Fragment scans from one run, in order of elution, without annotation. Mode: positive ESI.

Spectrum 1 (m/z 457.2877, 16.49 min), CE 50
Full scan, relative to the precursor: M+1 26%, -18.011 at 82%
strong (>30%): 70.0651 84.0807
medium (5-30%): 193.7752 320.8871

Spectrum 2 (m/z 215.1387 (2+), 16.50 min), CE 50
strong (>30%): 70.0650
weak (<5%): 72.0808 116.0710 215.1396 228.4311

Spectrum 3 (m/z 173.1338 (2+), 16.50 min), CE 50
strong (>30%): 60.0807 70.0650 84.0808
medium (5-30%): 54.0791 56.8186 60.0556 72.0802 74.6237 116.0704 175.1184 228.4112 269.8719 269.9132 275.2788 340.3380

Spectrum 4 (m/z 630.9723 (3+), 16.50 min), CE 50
strong (>30%): 173.0592 228.4163 1464.7968

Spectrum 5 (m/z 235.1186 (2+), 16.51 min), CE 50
strong (>30%): 110.0716 228.4167 235.1188
medium (5-30%): 51.2189 61.6419 70.9668 82.0527 84.0809 119.7338 120.7572 136.4184 191.7297 247.3419 293.7478 315.5270

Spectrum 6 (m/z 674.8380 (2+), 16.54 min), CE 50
strong (>30%): 228.4050 228.4362
medium (5-30%): 162.9526 196.3889 213.6172

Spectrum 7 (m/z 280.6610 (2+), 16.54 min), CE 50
strong (>30%): 84.0807 228.4180
medium (5-30%): 70.0653 77.5637 82.4700 88.9288 92.0978 359.8966 436.2495 521.4048

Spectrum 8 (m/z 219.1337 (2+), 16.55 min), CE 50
strong (>30%): 60.0444 72.0808 74.0599 84.0807 86.0965 228.4265
medium (5-30%): 56.0492 75.0977 117.9192 118.0867 173.1276 185.3820 196.5596 220.9468 228.3972 424.2018

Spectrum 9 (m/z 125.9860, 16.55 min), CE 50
strong (>30%): 42.7520 55.3304 71.7680 73.1124 84.9593

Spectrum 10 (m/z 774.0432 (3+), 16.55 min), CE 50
strong (>30%): 219.5992 228.3241 228.3826 228.4065 228.4380 228.4558 373.3191 502.5220 556.7618

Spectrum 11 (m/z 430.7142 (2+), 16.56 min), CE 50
strong (>30%): 130.0864 139.2586 228.4010 228.4244 265.7843 397.3426 471.7483 795.7903

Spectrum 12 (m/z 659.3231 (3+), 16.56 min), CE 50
strong (>30%): 228.4101
medium (5-30%): 183.9132 334.3018 640.4623 855.4346 881.1929 911.4455 911.9438

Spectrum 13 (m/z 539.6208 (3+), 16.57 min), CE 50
strong (>30%): 228.4174
weak (<5%): 159.1574 188.3649 307.3723 614.6005

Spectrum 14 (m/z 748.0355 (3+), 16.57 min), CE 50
strong (>30%): 228.4070
medium (5-30%): 171.8326 905.1469

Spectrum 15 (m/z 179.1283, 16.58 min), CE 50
strong (>30%): 84.0806
medium (5-30%): 72.0803 113.0230 147.1122

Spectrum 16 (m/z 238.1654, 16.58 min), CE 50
strong (>30%): 228.4241
medium (5-30%): 61.1922 61.5680 69.3447 72.4559 74.4822 84.0807 85.4606 107.3177 135.2757 157.6060 180.7492 193.3391

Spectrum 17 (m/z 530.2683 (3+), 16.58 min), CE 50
strong (>30%): 228.4164
medium (5-30%): 189.5749 228.4769 288.0827 295.9947

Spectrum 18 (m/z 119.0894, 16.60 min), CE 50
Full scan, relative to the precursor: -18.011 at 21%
strong (>30%): 45.9000 49.3520 53.0718 64.3718 67.4022 69.4106 73.0842 81.3022

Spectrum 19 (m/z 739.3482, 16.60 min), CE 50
strong (>30%): 228.4064 228.4384
medium (5-30%): 105.4593 110.9970 119.0366 301.1787 354.5877

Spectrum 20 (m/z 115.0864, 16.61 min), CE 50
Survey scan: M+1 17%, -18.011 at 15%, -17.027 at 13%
strong (>30%): 70.0650
medium (5-30%): 42.7822 73.4000 115.0868
weak (<5%): 52.6157 57.4150 59.6056 79.4173 85.5779 101.7475 108.7505

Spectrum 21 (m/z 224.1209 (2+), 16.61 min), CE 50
strong (>30%): 228.4177
medium (5-30%): 61.3528 66.2299 84.0808 110.0716 136.0753 181.5699 290.1389

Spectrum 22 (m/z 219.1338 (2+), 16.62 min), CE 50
strong (>30%): 60.0442 72.0808 74.0600 84.0805 86.0964 228.4130
medium (5-30%): 53.8285 56.0492 78.0476 85.8775 92.6694 128.8026 136.0762 342.2136

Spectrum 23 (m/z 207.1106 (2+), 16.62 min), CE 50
strong (>30%): 84.0442 84.0808 110.0712 228.4094 228.4393
medium (5-30%): 76.4329 83.0607 116.4267 204.7759 241.7795 282.1797 384.7346 395.0126

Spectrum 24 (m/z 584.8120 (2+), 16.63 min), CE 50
strong (>30%): 129.7254 183.9102 228.3743 228.4296
medium (5-30%): 144.0223 152.8229 235.4876 797.9996

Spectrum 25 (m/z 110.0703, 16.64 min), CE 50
strong (>30%): 83.0604 93.0447 110.0709

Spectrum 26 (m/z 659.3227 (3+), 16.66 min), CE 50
strong (>30%): 228.4097 228.4378 232.6332 653.4395 911.4517 911.9453 1232.8092 1415.2775
medium (5-30%): 157.2528 192.6981 286.3311

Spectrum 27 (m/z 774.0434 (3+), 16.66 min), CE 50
strong (>30%): 228.4283
medium (5-30%): 228.3976 460.4177 599.0784 740.5583 752.7067 753.0483

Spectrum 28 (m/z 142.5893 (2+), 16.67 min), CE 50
strong (>30%): 84.0808 110.0711 228.4168
medium (5-30%): 50.2799 56.8365 64.7423 67.0544 70.0650 71.6901 72.6791 78.5656 83.0421 130.1729 147.5136 228.4393

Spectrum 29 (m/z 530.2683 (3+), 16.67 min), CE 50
strong (>30%): 228.4104
medium (5-30%): 163.8560 164.8095 259.0662 289.1438 530.2721 704.3922 752.8545 902.9610

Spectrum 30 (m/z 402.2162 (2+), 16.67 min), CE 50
strong (>30%): 129.1024 228.4256 765.4471
medium (5-30%): 91.9508 145.1363 300.0612

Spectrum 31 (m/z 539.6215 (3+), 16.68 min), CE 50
strong (>30%): 153.3266 198.6949 228.3774 228.4311 228.4506
medium (5-30%): 199.5839 250.9914 719.3925 990.0179

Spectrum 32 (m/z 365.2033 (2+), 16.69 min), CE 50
strong (>30%): 84.0806 111.0527 113.0888 127.0867 129.1025 159.2554 202.0007 374.9563 558.8524

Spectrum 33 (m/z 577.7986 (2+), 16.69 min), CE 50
strong (>30%): 228.3989 228.4297
medium (5-30%): 151.3459 151.8338 153.4189 166.4565 319.8759 715.3282

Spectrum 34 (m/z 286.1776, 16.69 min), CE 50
strong (>30%): 110.0710 111.0747 228.4044 228.4348
medium (5-30%): 69.6981 74.2660 76.0953

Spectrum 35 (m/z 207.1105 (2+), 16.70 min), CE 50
strong (>30%): 84.0440 110.0712 228.4073
medium (5-30%): 56.0495 56.4538 56.8170 70.2087 71.0015 77.1191 84.0808 102.0550 115.6737 130.0504 249.1368 331.6947 375.4863

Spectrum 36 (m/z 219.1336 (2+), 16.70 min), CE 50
strong (>30%): 60.0443 72.0808 74.0600 86.0966 228.4075
medium (5-30%): 56.0493 62.6830 82.0134 97.1104 97.9910 116.3855 117.3431 132.1010 186.8645 194.2662

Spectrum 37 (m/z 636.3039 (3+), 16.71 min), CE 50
strong (>30%): 228.4063 228.4386
medium (5-30%): 201.7686 438.4304 451.3965 618.2212

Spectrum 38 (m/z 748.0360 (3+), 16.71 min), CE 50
strong (>30%): 228.4182
medium (5-30%): 209.6472 590.5596 1135.5535

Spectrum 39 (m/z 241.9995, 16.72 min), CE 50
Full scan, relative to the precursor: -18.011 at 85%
strong (>30%): 54.9546 84.0807 86.0963 141.1028 225.1592

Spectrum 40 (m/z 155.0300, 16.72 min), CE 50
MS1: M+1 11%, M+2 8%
strong (>30%): 58.0067 84.0808 86.0086 86.0966 114.0038 132.0140
medium (5-30%): 50.0084 58.0197 86.8751

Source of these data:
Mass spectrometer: Thermo Orbitrap Exploris 240
Run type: pooled QC
Sample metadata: material: Bacterial cells
Project: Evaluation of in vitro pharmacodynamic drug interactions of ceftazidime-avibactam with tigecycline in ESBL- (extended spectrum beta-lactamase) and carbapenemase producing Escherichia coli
